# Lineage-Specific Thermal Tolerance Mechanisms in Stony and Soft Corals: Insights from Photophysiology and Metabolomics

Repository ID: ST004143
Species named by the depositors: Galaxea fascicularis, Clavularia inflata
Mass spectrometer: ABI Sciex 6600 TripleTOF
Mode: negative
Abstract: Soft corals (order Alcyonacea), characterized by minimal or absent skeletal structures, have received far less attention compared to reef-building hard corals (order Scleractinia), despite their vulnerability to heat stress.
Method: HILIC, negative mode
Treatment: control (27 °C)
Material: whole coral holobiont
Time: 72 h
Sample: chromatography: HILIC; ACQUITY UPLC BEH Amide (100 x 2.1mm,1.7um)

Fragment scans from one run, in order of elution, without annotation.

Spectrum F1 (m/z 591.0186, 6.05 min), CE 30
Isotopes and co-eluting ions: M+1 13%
59.0146[2]|141.0166[100]|181.0083[5]|223.0178[33]|246.9732[2]|246.9858[2]|263.0110[18]|305.0198[18]|
326.9963[2]|328.9834[10]|345.0143[35]|387.0301[4]|426.9901[2]|427.0286[2]

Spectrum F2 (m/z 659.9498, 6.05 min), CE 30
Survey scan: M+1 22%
59.0145[20]|141.0161[100]|142.0241[10]|246.9843[16]|328.9824[47]|329.9868[28]|330.9880[11]|351.9701[17]|
368.9769[40]|369.9787[20]|410.9827[52]|411.9839[80]|433.9666[38]|434.9419[10]|435.9492[10]|450.9833[21]|
451.9827[40]|495.9446[15]|515.9653[36]|533.9801[11]|556.9451[9]|646.8776[21]

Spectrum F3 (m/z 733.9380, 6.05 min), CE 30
59.0139[7]|141.0180[100]|223.0150[1]|411.9805[2]|486.9640[6]|486.9727[9]|487.9759[8]|569.9776[9]

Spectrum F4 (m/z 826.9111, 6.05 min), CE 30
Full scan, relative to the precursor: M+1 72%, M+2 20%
141.0157[11]|436.9853[29]|556.9280[17]|556.9583[26]|580.9080[37]|601.0117[7]|601.0343[12]|622.9196[24]|
638.9501[100]|638.9982[13]|662.9054[98]|662.9412[8]|662.9681[13]|680.9816[10]|682.9322[10]|682.9990[8]|
683.0361[22]|704.9180[13]|720.9296[11]|726.9202[11]|744.9182[89]|745.0259[11]

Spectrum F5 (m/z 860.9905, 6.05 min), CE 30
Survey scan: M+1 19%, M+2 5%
141.0133[9]|286.9690[3]|328.9761[3]|368.9732[3]|410.9858[17]|450.9593[5]|450.9825[12]|492.9934[12]|
532.9477[2]|532.9724[28]|532.9923[15]|574.9725[6]|574.9989[12]|598.9547[6]|614.9537[4]|614.9861[100]|
656.9923[5]|657.0029[2]|696.9870[66]|738.9939[3]|778.9858[3]|779.0097[13]

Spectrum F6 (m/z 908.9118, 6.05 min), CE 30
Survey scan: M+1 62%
141.0189[16]|580.8790[8]|601.0295[11]|638.9443[25]|662.9018[37]|682.9568[26]|683.0063[9]|683.0493[9]|
704.9050[18]|720.9460[49]|744.8999[100]|744.9449[18]|745.0182[6]|764.9448[12]|765.0049[9]|765.0534[28]|
786.9348[14]|802.9304[22]|802.9481[14]|826.9013[46]|826.9250[71]|847.0320[36]

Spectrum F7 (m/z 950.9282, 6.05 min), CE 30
141.0178[16]|622.9171[13]|704.9246[25]|704.9508[3]|786.9131[55]|786.9337[26]|868.9283[100]|950.9386[19]

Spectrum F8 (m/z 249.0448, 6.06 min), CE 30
59.0158[100]|61.0200[4]|99.0079[8]|122.9717[6]|127.0515[5]|150.0182[15]|167.0431[20]|167.0626[6]

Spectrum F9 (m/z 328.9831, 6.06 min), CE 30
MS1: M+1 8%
59.0143[59]|141.0174[100]|164.9770[10]|246.9832[4]

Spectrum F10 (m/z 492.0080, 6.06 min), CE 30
59.0135[35]|141.0191[32]|246.0049[100]|246.0400[7]

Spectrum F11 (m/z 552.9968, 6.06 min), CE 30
141.0175[57]|142.0183[1]|181.0099[1]|223.0188[22]|246.9811[48]|263.0117[12]|305.0214[5]|306.9917[9]|
327.9624[1]|328.9839[100]|345.0190[6]|388.9843[1]|410.9865[8]|446.9241[1]

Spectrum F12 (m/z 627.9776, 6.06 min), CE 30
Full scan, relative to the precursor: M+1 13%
59.0145[17]|141.0169[100]|217.0023[6]|223.0208[4]|328.9730[5]|483.8804[3]|540.9104[6]|565.9306[9]|
622.9134[71]|622.9437[7]

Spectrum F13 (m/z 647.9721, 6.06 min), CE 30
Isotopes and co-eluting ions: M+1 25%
59.0175[15]|141.0164[100]|156.0238[15]|223.0197[11]|238.0341[15]|400.8616[19]|400.8762[43]|482.8669[11]|
483.8824[26]|540.9218[17]|580.8854[12]

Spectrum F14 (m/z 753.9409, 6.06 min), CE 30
59.0143[21]|99.0072[9]|141.0165[100]|223.0166[9]|410.9937[29]|425.9962[62]|588.8215[7]|589.8299[21]

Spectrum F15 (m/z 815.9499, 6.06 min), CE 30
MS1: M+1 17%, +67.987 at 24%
59.0145[11]|141.0156[66]|141.0255[28]|569.0027[67]|569.9789[100]

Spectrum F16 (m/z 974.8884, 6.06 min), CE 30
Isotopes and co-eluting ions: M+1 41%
141.0122[12]|141.0222[5]|728.8698[12]|728.8963[4]|810.8719[39]|810.9124[47]|892.8643[21]|892.8962[100]

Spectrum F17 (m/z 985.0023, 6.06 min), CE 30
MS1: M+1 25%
141.0154[31]|574.9918[14]|575.0120[14]|656.9708[37]|657.0140[15]|738.9962[95]|820.9657[8]|821.0042[100]|
821.0281[8]|903.0073[17]

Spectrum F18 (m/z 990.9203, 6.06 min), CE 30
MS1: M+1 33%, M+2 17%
141.0166[48]|744.8993[55]|786.9084[21]|826.9205[25]|826.9536[14]|908.8932[8]|908.9418[15]|929.0335[15]|
946.7632[100]

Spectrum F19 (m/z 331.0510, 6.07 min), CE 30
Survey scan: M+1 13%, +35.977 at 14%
59.0138[78]|99.0050[5]|122.9658[1]|141.0168[8]|164.9774[2]|166.9828[1]|167.0446[44]|186.9604[8]|
204.9713[100]|246.9788[4]|248.9822[5]

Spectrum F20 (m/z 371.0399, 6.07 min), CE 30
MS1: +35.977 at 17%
59.0156[45]|141.0160[39]|167.0374[29]|167.0484[10]|188.9368[49]|206.9700[15]|207.0367[51]|270.9407[100]|
274.8727[25]|288.8822[26]|352.8745[19]

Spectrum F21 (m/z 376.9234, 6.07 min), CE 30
59.0144[2]|82.9754[2]|188.9421[81]|294.9008[100]

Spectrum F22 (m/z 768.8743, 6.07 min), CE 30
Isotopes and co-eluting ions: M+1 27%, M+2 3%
141.0180[42]|522.8618[36]|542.9822[44]|564.8728[23]|580.8685[15]|588.8403[31]|604.8644[55]|624.9645[24]|
624.9933[12]|625.0242[24]|662.9064[45]|686.8752[100]|686.9119[25]

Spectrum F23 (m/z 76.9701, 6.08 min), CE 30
59.9690[100]|76.9683[44]

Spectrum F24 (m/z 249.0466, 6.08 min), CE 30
59.0145[100]|99.0033[6]|149.0359[11]|150.0202[9]|167.0453[33]

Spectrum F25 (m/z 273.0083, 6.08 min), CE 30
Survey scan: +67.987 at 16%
59.0160[1]|59.9870[1]|82.9746[8]|127.0534[2]|149.0332[3]|150.0183[8]|167.0408[8]|188.9389[100]|
190.9451[6]

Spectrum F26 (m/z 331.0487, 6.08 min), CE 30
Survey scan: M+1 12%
59.0138[100]|99.0044[9]|122.9584[1]|127.0003[2]|141.0154[10]|141.0236[2]|143.0236[4]|150.0166[2]|
164.9799[2]|166.9385[5]|166.9826[1]|167.0426[60]|186.9605[13]|204.9710[88]|246.9776[5]|248.9400[2]|
248.9872[2]|249.0436[2]

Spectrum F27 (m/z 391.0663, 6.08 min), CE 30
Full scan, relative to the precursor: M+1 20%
59.0150[16]|99.0044[1]|127.0511[4]|141.0157[77]|142.0151[2]|143.0187[4]|145.0604[100]|146.0507[2]|
164.9758[3]|164.9857[3]|167.0452[8]|204.9665[3]|226.9884[1]|227.0632[8]|246.9778[67]|249.0358[2]|
249.0531[2]

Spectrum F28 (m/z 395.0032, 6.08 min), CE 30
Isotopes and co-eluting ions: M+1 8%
59.0195[4]|99.0061[5]|127.0501[10]|141.0171[8]|145.0626[16]|167.0449[24]|188.9378[100]|204.9700[17]|
207.0244[5]|207.0420[6]|249.0436[5]|270.9417[98]|272.9007[3]|272.9169[9]|273.0088[44]|288.8826[3]|
289.0388[6]|294.8979[3]|312.8997[6]|350.8565[10]

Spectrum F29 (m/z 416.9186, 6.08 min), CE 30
59.0143[5]|99.0044[2]|188.9384[18]|228.9320[100]|229.0481[2]|255.9830[4]|270.9430[21]|272.9494[4]|
273.0057[27]|292.9301[6]|294.9053[87]|294.9263[6]|310.9348[36]|334.8965[54]|334.9658[2]|355.0087[3]|
375.8910[5]|376.8983[3]|398.8943[10]|398.9227[2]|400.8608[2]|400.8685[4]

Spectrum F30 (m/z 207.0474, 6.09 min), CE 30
42.0011[18]|56.9966[40]|59.0113[24]|59.0168[5]|59.9902[11]|82.9751[96]|100.0396[14]|102.0575[21]|
122.9677[43]|127.0493[16]|149.0319[9]|150.0179[90]|167.0393[100]
